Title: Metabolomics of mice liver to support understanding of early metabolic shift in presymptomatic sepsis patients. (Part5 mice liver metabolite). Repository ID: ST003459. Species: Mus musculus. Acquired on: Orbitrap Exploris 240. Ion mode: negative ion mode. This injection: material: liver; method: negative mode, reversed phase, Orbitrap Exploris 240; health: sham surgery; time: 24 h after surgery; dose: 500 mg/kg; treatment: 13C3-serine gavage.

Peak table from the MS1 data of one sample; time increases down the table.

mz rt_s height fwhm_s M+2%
267.887 208 3.7e4 72 -
244.130 209 8.9e4 5 -
123.902 211 1.8e5 19 -
141.912 211 6.5e4 106 -
173.093 212 2.5e5 4 -
102.934 212 7.5e4 7 -
203.104 212 6.7e4 4 -
102.949 213 2.8e5 17 -
498.785 213 5.3e4 71 -
453.786 214 6.9e4 82 -
323.029 215 4.8e4 6 -
117.936 215 4.0e4 119 -
352.853 217 7.9e4 71 -
136.902 217 4.7e4 126 -
188.056 217 4.5e4 5 -
100.934 217 2.5e5 14 -
129.867 217 1.7e5 26 -
265.890 217 1.0e5 81 -
119.908 217 5.9e4 8 -
295.882 220 4.3e4 73 -
199.899 221 2.0e5 93 -
153.912 221 1.8e5 92 -
133.907 221 1.2e5 97 -
155.910 222 5.8e4 91 -
656.715 223 1.2e5 56 18
611.718 223 4.1e4 65 -
102.949 224 2.8e5 5 -
213.873 224 1.3e5 82 -
169.907 224 8.3e4 91 -
192.929 224 4.8e4 122 -
216.871 224 4.0e4 26 -
244.130 226 2.0e5 5 -
102.934 226 8.3e4 17 -
151.897 227 3.7e4 91 -
123.902 229 1.9e5 43 -
179.936 229 1.7e5 123 -
125.899 229 6.1e4 133 -
161.926 229 3.8e4 94 -
342.997 230 1.6e5 4 -
264.981 230 1.5e5 4 -
360.099 230 1.5e5 4 -
254.952 230 9.5e4 4 -
389.003 230 9.3e4 4 -
596.882 230 8.2e4 4 -
433.949 230 8.0e4 4 -
231.020 230 7.9e4 4 -
332.969 230 6.5e4 4 -
213.918 230 5.5e4 5 -
266.978 230 4.7e4 4 -
273.014 230 4.3e4 4 -
406.105 230 3.8e4 4 -
256.948 230 3.7e4 4 -
276.018 230 1.3e5 5 -
265.989 230 4.9e4 4 -
321.015 230 4.7e4 4 -
287.987 230 4.3e4 4 -
392.945 230 4.2e4 5 -
284.025 230 4.2e4 3 -
238.858 230 4.1e4 6 -
428.087 230 3.8e4 3 -
89.024 231 2.8e5 4 -
346.056 231 3.6e4 6 -
102.933 235 7.3e4 3 -
119.908 235 5.3e4 5 -
465.787 239 1.3e5 89 -
512.794 239 4.4e4 85 -
348.859 240 2.0e5 73 -
136.863 240 1.2e5 15 -
102.934 240 7.7e4 8 -
606.944 241 1.1e5 5 -
283.077 241 7.2e4 4 -
98.907 241 4.7e4 7 -
432.011 241 4.6e4 6 -
308.864 241 4.2e4 12 -
275.044 241 2.6e5 4 -
286.081 241 2.2e5 4 -
426.230 241 2.1e5 4 -
353.060 241 2.0e5 4 -
284.066 241 1.6e5 4 -
331.078 241 1.6e5 4 -
241.083 241 1.4e5 4 -
494.218 241 1.3e5 3 -
444.011 241 1.3e5 4 -
399.066 241 1.3e5 4 -
187.109 241 1.0e5 5 -
277.041 241 9.1e4 4 -
379.218 241 8.7e4 3 -
265.015 241 8.0e4 4 -
343.031 241 7.4e4 4 -
276.052 241 6.7e4 4 -
294.088 241 6.7e4 4 -
267.012 241 6.1e4 4 -
298.050 241 6.0e4 4 -
425.224 241 6.0e4 3 -
302.063 241 5.6e4 4 -
231.054 241 5.4e4 4 -
403.008 241 5.4e4 5 -
448.212 241 4.9e4 3 -
300.992 241 4.6e4 4 -
370.196 241 4.4e4 3 -
213.918 242 4.6e4 6 -
302.989 242 3.9e4 4 -
307.856 246 1.5e5 130 -
116.929 247 2.4e5 15 -
511.793 247 1.6e5 89 -
223.902 247 1.5e5 91 -
248.904 247 1.2e5 90 -
163.941 248 2.3e5 129 -
233.931 248 1.6e5 140 -
133.907 248 1.2e5 27 -
303.913 248 1.1e5 90 -
91.912 248 1.0e5 99 -
252.916 248 9.6e4 90 -
205.936 248 5.2e4 93 -
101.941 249 1.8e5 125 -
158.908 249 8.9e4 18 -
203.889 249 4.9e4 9 -
160.893 249 4.5e4 36 -
304.869 249 2.1e5 72 -
143.935 249 1.7e5 54 -
292.926 249 5.0e4 6 -
389.003 250 1.7e5 6 -
596.882 250 1.6e5 6 9
166.051 250 8.6e4 11 -
299.007 250 6.4e4 5 -
416.167 250 4.3e4 4 -
594.886 250 3.7e4 5 -
321.015 251 2.9e5 5 -
350.070 251 2.5e5 4 29
220.991 251 2.5e5 5 -
445.188 251 2.3e5 3 -
358.103 251 2.2e5 3 -
284.025 251 1.8e5 5 5
273.015 251 1.5e5 5 -
254.952 251 1.4e5 6 -
266.978 251 1.3e5 5 -
681.971 251 1.1e5 4 -
559.181 251 1.0e5 3 -
404.109 251 9.3e4 3 -
103.920 251 9.2e4 8 -
377.089 251 8.4e4 4 -
852.299 251 8.3e4 3 -
608.121 251 7.9e4 3 -
292.000 251 7.6e4 6 -
392.945 251 7.6e4 6 -
256.948 251 7.5e4 6 -
306.080 251 7.3e4 4 -
222.988 251 7.3e4 5 -
523.032 251 7.0e4 4 -
87.925 251 6.9e4 7 -
377.151 251 6.8e4 3 -
373.076 251 6.5e4 4 -
89.941 251 6.4e4 4 -
255.960 251 5.7e4 5 -
370.161 251 5.5e4 4 -
423.095 251 5.3e4 3 -
229.025 251 5.0e4 4 -
431.954 251 4.8e4 5 -
317.021 251 4.6e4 5 -
274.023 251 3.8e4 4 -
384.097 251 3.8e4 3 -
265.989 251 2.5e5 5 33
287.987 251 1.0e5 6 -
332.969 251 9.4e4 7 -
421.948 251 7.4e4 5 -
387.943 251 7.3e4 5 -
290.929 251 6.2e4 5 -
363.107 251 5.7e4 3 -
464.063 251 5.7e4 5 -
396.076 251 5.6e4 3 -
519.038 251 5.1e4 3 -
106.944 251 4.8e4 9 -
213.010 251 4.6e4 3 -
248.023 251 4.6e4 5 -
130.087 251 4.4e4 5 -
314.114 251 4.2e4 3 -
219.983 251 4.1e4 5 -
472.097 251 3.7e4 4 -
146.935 252 6.4e4 10 -
288.995 252 5.3e4 5 -
344.005 252 4.7e4 4 -
257.957 252 4.6e4 5 -
232.028 252 4.4e4 5 -
538.876 252 4.2e4 6 -
246.056 252 4.2e4 5 -
219.081 252 4.1e4 3 -
333.976 252 4.0e4 4 -
136.910 253 1.5e5 10 -
126.881 253 1.4e5 8 -
170.871 253 1.3e5 11 -
128.878 253 1.0e5 8 -
349.868 253 1.0e5 8 -
213.918 253 8.5e4 8 -
172.868 253 8.8e4 8 -
162.893 253 7.4e4 52 -
326.830 253 6.6e4 4 -
138.907 253 6.0e4 8 -
197.890 253 5.4e4 5 -
153.900 253 4.6e4 4 -
159.894 253 4.1e4 24 -
